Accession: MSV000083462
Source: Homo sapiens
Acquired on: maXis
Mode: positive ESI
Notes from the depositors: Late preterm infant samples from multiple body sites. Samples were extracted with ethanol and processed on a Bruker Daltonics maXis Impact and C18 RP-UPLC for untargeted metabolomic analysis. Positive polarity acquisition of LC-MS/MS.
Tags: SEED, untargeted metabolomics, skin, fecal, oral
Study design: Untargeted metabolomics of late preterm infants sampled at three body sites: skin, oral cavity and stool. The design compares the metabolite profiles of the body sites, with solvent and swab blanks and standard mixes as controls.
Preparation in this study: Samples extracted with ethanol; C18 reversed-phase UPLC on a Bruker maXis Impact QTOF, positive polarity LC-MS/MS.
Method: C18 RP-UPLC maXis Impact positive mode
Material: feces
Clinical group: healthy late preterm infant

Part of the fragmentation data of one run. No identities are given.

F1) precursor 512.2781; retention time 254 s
126.0243 (100);
133.1045 (8);
147.1196 (11);
159.1206 (24);
161.1357 (17);
163.1157 (6);
173.1347 (11);
175.1119 (9);
175.1518 (6);
185.1363 (9);
191.1472 (5);
197.1365 (7);
199.1536 (9);
208.0686 (17);
209.1369 (20);
211.1518 (9);
213.1673 (11);
223.1521 (5);
227.1468 (12);
241.1628 (5);
281.2344 (5);
300.1296 (6);
309.2668 (6);
319.2490 (15);
333.2266 (35);
334.2325 (10);
337.2585 (46);
338.2609 (5);
351.2372 (9);
355.2705 (41);
458.2471 (6);
462.2770 (44);
463.2772 (6);
476.2555 (12);
480.2863 (38);
481.2885 (6)

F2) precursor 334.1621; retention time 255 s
105.0358 (8);
108.0464 (4);
130.0677 (5);
136.0422 (61);
137.0453 (4);
148.0420 (7);
149.0630 (29);
150.0666 (3);
170.1003 (4);
171.0959 (3);
172.0792 (2);
172.1154 (2);
197.1116 (27);
198.1165 (6);
199.1272 (100);
200.0746 (17);
200.1303 (13);
201.0786 (2);
203.0859 (5);
217.1016 (18);
225.1064 (3);
263.0864 (3);
265.1030 (2);
316.1505 (13);
317.1502 (3);
334.1620 (32)

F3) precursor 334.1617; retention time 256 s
105.0359 (8);
108.0459 (4);
130.0669 (5);
136.0419 (59);
137.0449 (4);
148.0429 (8);
149.0628 (28);
150.0657 (3);
170.1001 (4);
171.0963 (3);
172.0795 (2);
172.1155 (2);
197.1115 (25);
198.1171 (7);
199.1272 (100);
200.0746 (18);
200.1300 (12);
201.0784 (3);
203.0856 (4);
217.1015 (16);
218.1037 (2);
225.1073 (2);
263.0865 (3);
265.1016 (2);
316.1514 (13);
317.1536 (3);
334.1618 (26)

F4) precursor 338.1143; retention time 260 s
93.0720 (10);
105.0356 (15);
135.0834 (10);
149.0975 (15);
160.9949 (9);
167.0740 (11);
179.0057 (13);
193.1045 (12);
197.0170 (10);
199.1191 (9);
200.1325 (16);
201.1296 (12);
215.0282 (18);
335.1886 (62);
336.1929 (100);
338.1119 (51)

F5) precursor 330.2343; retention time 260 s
105.0351 (25);
125.0619 (3);
136.0420 (2);
149.0626 (100);
150.0659 (5);
191.1091 (2);
199.1265 (3);
209.1212 (12)

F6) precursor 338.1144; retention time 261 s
105.0358 (17);
109.0609 (14);
109.1009 (20);
149.0629 (27);
151.0797 (13);
167.0723 (69);
200.1307 (14);
215.0247 (36);
217.0758 (16);
335.1889 (33);
336.1899 (100);
338.1142 (78)

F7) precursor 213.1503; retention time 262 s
71.0522 (2);
77.0403 (7);
93.0716 (4);
95.0511 (12);
105.0356 (100);
106.0403 (11);
137.0987 (2);
149.0621 (44);
150.0659 (7)

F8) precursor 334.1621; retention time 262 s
105.0354 (28);
136.0420 (4);
149.0628 (100);
150.0669 (10);
199.1265 (8);
334.1627 (3)

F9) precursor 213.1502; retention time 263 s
77.0395 (7);
91.0545 (2);
95.0507 (14);
105.0359 (100);
105.0734 (2);
106.0391 (13);
107.0882 (3);
133.1065 (2);
149.0631 (47);
150.0677 (6);
151.0655 (2)

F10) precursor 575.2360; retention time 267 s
261.1151 (30);
262.1183 (4);
337.1114 (100);
338.1145 (20);
339.1203 (2);
365.1425 (6)

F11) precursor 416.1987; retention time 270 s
91.0563 (4);
99.0482 (4);
105.0358 (28);
135.1214 (4);
145.0529 (4);
149.0624 (100);
150.0670 (6);
153.0955 (3);
157.1070 (3);
159.1231 (4);
179.0079 (3);
184.1728 (3);
193.0885 (3);
193.1197 (3);
197.0188 (8);
215.0281 (9);
215.1865 (3);
233.1064 (6);
296.1045 (22);
297.1089 (5);
313.1019 (11);
383.3081 (3);
399.1199 (6);
414.3458 (12)

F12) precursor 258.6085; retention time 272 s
77.0400 (3);
95.0507 (4);
105.0357 (100);
106.0386 (10);
151.0315 (3);
160.9948 (8);
163.0788 (36);
164.0819 (5);
179.0052 (21);
193.0219 (2);
197.0163 (32);
198.0202 (3);
211.0317 (3);
215.0269 (52);
216.0306 (4);
229.0406 (2);
233.0395 (2)

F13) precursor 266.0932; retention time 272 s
81.0349 (3);
95.0506 (8);
105.0356 (100);
106.0390 (8);
128.9657 (3);
130.9812 (10);
132.9762 (4);
134.9922 (3);
136.9704 (3);
146.9770 (5);
148.9926 (15);
150.9867 (63);
151.9918 (7);
163.0785 (14);
164.9682 (5);
167.0020 (3);
168.9980 (37);
170.0026 (3);
182.9769 (4);
187.0083 (3);
191.0179 (14);
192.0145 (2);
194.9768 (5);
200.9860 (5);
207.0358 (5);
209.0292 (30);
210.9952 (3);
211.9884 (2);
212.9889 (20);
215.0287 (3);
227.0408 (3);
230.9999 (9);
235.0101 (6);
251.0215 (3);
253.0194 (27);
254.0227 (3)

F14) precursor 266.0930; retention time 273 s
77.0402 (10);
91.0562 (3);
95.0503 (13);
105.0360 (100);
126.9875 (3);
130.9819 (12);
131.0903 (3);
132.9777 (5);
134.9922 (3);
136.9705 (6);
146.9762 (5);
148.9922 (24);
149.9957 (5);
150.9872 (72);
151.9899 (12);
163.0794 (9);
164.0804 (3);
164.9868 (4);
167.0045 (6);
168.9970 (33);
170.0031 (4);
182.9774 (6);
187.0081 (4);
191.0186 (8);
194.9772 (8);
197.0125 (4);
200.9883 (9);
207.0379 (5);
209.0295 (30);
210.0318 (3);
212.9869 (19);
213.9932 (3);
229.0016 (4);
231.0009 (5);
235.0076 (6);
253.0198 (25)

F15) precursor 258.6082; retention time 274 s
77.0402 (3);
95.0508 (5);
105.0355 (100);
106.0389 (8);
151.0308 (2);
160.9948 (5);
163.0786 (33);
164.0824 (5);
179.0047 (16);
197.0167 (29);
211.0312 (2);
215.0273 (37);
216.0304 (3);
229.0425 (2);
233.0356 (2)

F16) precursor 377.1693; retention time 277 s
105.0359 (24);
136.0682 (2);
145.0733 (8);
149.0639 (2);
154.0777 (4);
157.0556 (2);
160.9942 (12);
163.0783 (4);
166.0612 (2);
173.0521 (3);
179.0050 (23);
189.0471 (2);
191.0627 (9);
197.0165 (42);
197.0869 (25);
198.0197 (3);
206.0925 (12);
207.0575 (3);
209.0724 (11);
215.0272 (66);
216.0311 (5);
219.0222 (2);
233.0387 (5);
237.0479 (3);
255.0587 (5);
258.1067 (100);
259.1100 (4);
260.1037 (2);
277.0813 (8);
289.1386 (2);
295.0912 (47);
296.0957 (7);
313.1017 (26);
314.1057 (4);
319.0572 (4)

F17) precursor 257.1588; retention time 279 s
77.0405 (3);
79.0561 (4);
85.0302 (20);
91.0554 (7);
93.0713 (2);
95.0508 (4);
105.0355 (100);
105.0715 (5);
106.0393 (11);
107.0504 (5);
119.0893 (5);
121.0677 (2);
133.1042 (2);
144.1041 (5);
160.9944 (4);
162.1155 (14);
163.0786 (40);
163.1187 (2);
164.0827 (6);
165.0936 (3);
179.0058 (10);
197.0170 (25);
215.0264 (33);
216.0317 (4)

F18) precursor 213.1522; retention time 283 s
77.0408 (9);
79.0565 (4);
81.0723 (2);
93.0714 (2);
95.0508 (11);
105.0358 (100);
105.0708 (2);
106.0383 (10);
109.1032 (2);
149.0621 (48);
150.0641 (9)

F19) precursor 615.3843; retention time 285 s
129.0924 (6);
135.1211 (4);
145.1035 (7);
149.0638 (3);
165.1279 (3);
173.1339 (4);
185.1397 (4);
187.1503 (5);
199.1516 (3);
213.1677 (4);
227.1791 (6);
239.1864 (4);
241.2008 (4);
253.1987 (6);
255.2127 (7);
261.1140 (3);
275.0923 (6);
281.2323 (5);
299.1425 (6);
337.1028 (3);
349.2944 (8);
365.1401 (13);
367.3049 (17);
368.3089 (3);
369.2032 (5);
375.1860 (5);
383.2975 (4);
385.3176 (100);
386.3190 (21);
387.2084 (4);
387.3271 (5);
401.3134 (10);
403.3284 (25);
404.3272 (4);
412.2899 (4);
561.3539 (4)

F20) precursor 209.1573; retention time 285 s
77.0389 (5);
91.0551 (3);
95.0511 (18);
105.0354 (100);
106.0405 (3);
107.0865 (2);
149.0625 (56);
169.0792 (2);
193.0796 (7);
197.0140 (2)

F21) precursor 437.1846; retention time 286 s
175.1153 (8);
235.1366 (16);
236.1408 (2);
317.1405 (5);
377.1625 (16);
435.1703 (100);
435.2408 (3);
435.2798 (4);
437.1798 (8)

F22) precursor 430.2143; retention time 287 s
89.0602 (4);
105.0346 (14);
105.0709 (3);
113.0619 (6);
115.0414 (3);
117.0721 (4);
119.0819 (2);
121.0693 (3);
131.0885 (8);
133.1031 (6);
142.0812 (2);
145.1042 (4);
147.0844 (2);
147.1183 (3);
149.0626 (100);
150.0663 (7);
151.1150 (2);
157.1010 (4);
158.0823 (2);
159.0671 (5);
163.1189 (2);
175.1149 (23);
176.1191 (2);
193.0883 (4);
227.1331 (2);
235.1374 (39);
236.1403 (6);
247.1194 (3);
277.2174 (3);
412.2987 (3);
427.2810 (3);
428.2764 (2)

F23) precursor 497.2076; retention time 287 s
91.0556 (3);
95.0510 (3);
117.0720 (9);
131.0891 (4);
133.1028 (7);
145.1046 (3);
157.1030 (3);
175.1144 (11);
175.1508 (3);
201.1647 (2);
215.1840 (2);
235.1349 (4);
257.1197 (4);
259.0986 (100);
260.1028 (13);
261.1144 (84);
262.1173 (11);
317.1429 (9);
318.1449 (3);
321.2656 (3);
339.2711 (8);
357.2849 (4);
377.1649 (19);
378.1700 (4);
382.3148 (5);
437.1849 (27);
438.1869 (9);
462.2744 (3);
497.2078 (27)

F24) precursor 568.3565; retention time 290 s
107.0872 (5);
123.1197 (4);
133.1012 (7);
141.0210 (6);
147.1226 (4);
149.0625 (12);
149.1359 (5);
161.1353 (6);
163.1524 (10);
175.1521 (10);
177.1310 (6);
180.1418 (5);
189.1642 (5);
201.1677 (17);
202.1074 (5);
203.1812 (5);
206.1563 (5);
215.1834 (8);
229.1621 (6);
259.1024 (9);
261.1146 (7);
273.1077 (13);
291.1151 (16);
321.2633 (15);
322.2625 (6);
331.1565 (4);
337.1103 (16);
339.2737 (28);
340.2769 (7);
356.3010 (100);
357.3036 (32);
371.2249 (9);
374.3135 (8);
550.3424 (5);
565.3735 (14);
566.3782 (9)

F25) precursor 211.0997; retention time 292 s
77.0412 (9);
95.0501 (14);
105.0357 (100);
106.0393 (9);
149.0621 (62);
150.0654 (4);
152.0655 (7);
153.0707 (6);
181.0699 (2)

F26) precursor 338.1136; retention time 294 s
105.0356 (66);
119.0925 (18);
149.0619 (31);
150.9837 (22);
168.9969 (19);
195.0957 (17);
199.0875 (23);
209.0325 (15);
212.9893 (20);
215.0258 (39);
227.0803 (20);
245.0743 (18);
253.0239 (32);
254.0248 (16);
299.1451 (20);
338.1157 (100)

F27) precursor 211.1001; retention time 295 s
77.0405 (6);
95.0503 (10);
96.0562 (2);
105.0357 (100);
106.0403 (3);
149.0616 (59);
150.0640 (5)

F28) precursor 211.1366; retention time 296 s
77.0392 (11);
79.0558 (3);
81.0348 (2);
81.0699 (3);
91.0574 (3);
93.0705 (2);
95.0497 (12);
105.0355 (100);
105.0723 (3);
106.0393 (5);
131.0883 (2);
149.0623 (52);
150.0667 (6)

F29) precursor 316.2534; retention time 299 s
85.0300 (100);
86.0326 (3);
95.0870 (2);
105.0350 (40);
106.0384 (3);
144.1041 (12);
149.0623 (98);
150.0658 (12);
155.1457 (8);
257.1789 (9);
316.2533 (25)

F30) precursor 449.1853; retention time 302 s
97.1026 (1);
99.0833 (1);
105.0363 (2);
109.0618 (1);
121.1056 (1);
131.0872 (1);
133.1045 (2);
139.1154 (1);
149.0623 (3);
151.1133 (1);
157.1051 (1);
159.0833 (1);
163.0773 (1);
193.1223 (2);
197.0181 (1);
203.1334 (2);
213.1703 (1);
227.1299 (1);
233.0818 (2);
241.1489 (1);
245.1427 (2);
259.1596 (3);
267.1689 (1);
333.0995 (21);
334.1060 (5);
351.2247 (1);
429.3099 (1);
447.2469 (4);
447.2965 (2);
449.1852 (100)

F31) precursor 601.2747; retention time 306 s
243.1166 (3);
285.1276 (10);
299.1438 (100);
300.1480 (22);
301.1254 (3);
301.1535 (4);
303.1389 (7);
365.1409 (2)

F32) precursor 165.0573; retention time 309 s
77.0412 (8);
95.0497 (17);
105.0351 (34);
106.0378 (7);
121.0317 (100);
122.0329 (9);
165.0594 (5)

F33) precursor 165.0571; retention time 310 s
77.0398 (30);
84.9613 (9);
95.0513 (27);
105.0366 (100);
106.0409 (9);
120.9974 (5);
121.0302 (66);
122.0351 (7);
124.0880 (6);
165.0576 (8)

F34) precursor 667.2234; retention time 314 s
227.1482 (3);
287.1689 (2);
335.1901 (4);
335.2216 (6);
337.1096 (100);
338.1124 (22);
339.1192 (2);
353.1045 (87);
354.1078 (18);
489.2194 (3);
549.2361 (4);
609.2595 (11);
610.2631 (3)

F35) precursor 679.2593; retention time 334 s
335.2201 (3);
337.1087 (61);
338.1111 (12);
339.1105 (3);
349.1529 (3);
351.2172 (2);
365.1404 (100);
366.1437 (24);
367.1502 (7);
369.1981 (2);
385.1989 (4);
677.3958 (2)

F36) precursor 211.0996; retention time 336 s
77.0411 (10);
95.0497 (15);
105.0350 (100);
149.0621 (61);
150.0634 (4)

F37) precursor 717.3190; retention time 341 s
217.0511 (5);
299.1429 (100);
300.1456 (23);
301.1486 (3);
365.1448 (5);
369.0976 (3);
431.1862 (13);
432.1967 (3)

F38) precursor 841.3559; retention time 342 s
95.0503 (1);
131.0849 (1);
143.0855 (1);
147.0831 (1);
179.0860 (1);
195.1201 (1);
199.1116 (1);
221.1374 (2);
279.1766 (6);
280.1851 (1);
297.1877 (1);
339.1993 (7);
340.2033 (2);
399.2217 (2);
400.2233 (1);
421.2047 (1);
481.2260 (1);
482.2302 (1);
541.2416 (2);
601.2695 (2);
602.2675 (1);
661.2889 (5);
662.2927 (2);
663.3018 (1);
721.2214 (1);
721.3121 (12);
722.3162 (5);
723.3195 (1);
781.2086 (1);
781.3328 (31);
782.3381 (12);
783.3415 (3);
784.3452 (1);
841.3561 (100)

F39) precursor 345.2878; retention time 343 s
85.0296 (100);
86.0318 (4);
95.0868 (4);
105.0350 (60);
106.0387 (5);
109.1021 (3);
123.1182 (2);
129.0771 (2);
133.0304 (6);
144.1034 (14);
147.1188 (5);
149.0622 (7);
163.0776 (47);
164.0808 (5);
165.0853 (2);
183.1765 (8);
229.1456 (3);
285.2101 (11);
286.2109 (3);
345.2844 (5)

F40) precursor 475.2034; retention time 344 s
105.0360 (36);
127.1065 (7);
131.0857 (9);
133.1023 (8);
135.1197 (8);
143.0888 (8);
149.0254 (29);
149.0629 (63);
159.0679 (7);
161.0371 (18);
163.0771 (100);
164.0810 (20);
189.1250 (8);
223.0963 (12);
257.1003 (17);
262.1188 (7);
295.1259 (10);
355.1691 (31);
361.1385 (8);
415.1927 (21);
416.1951 (7);
473.2399 (10);
473.2961 (15);
475.2088 (38)
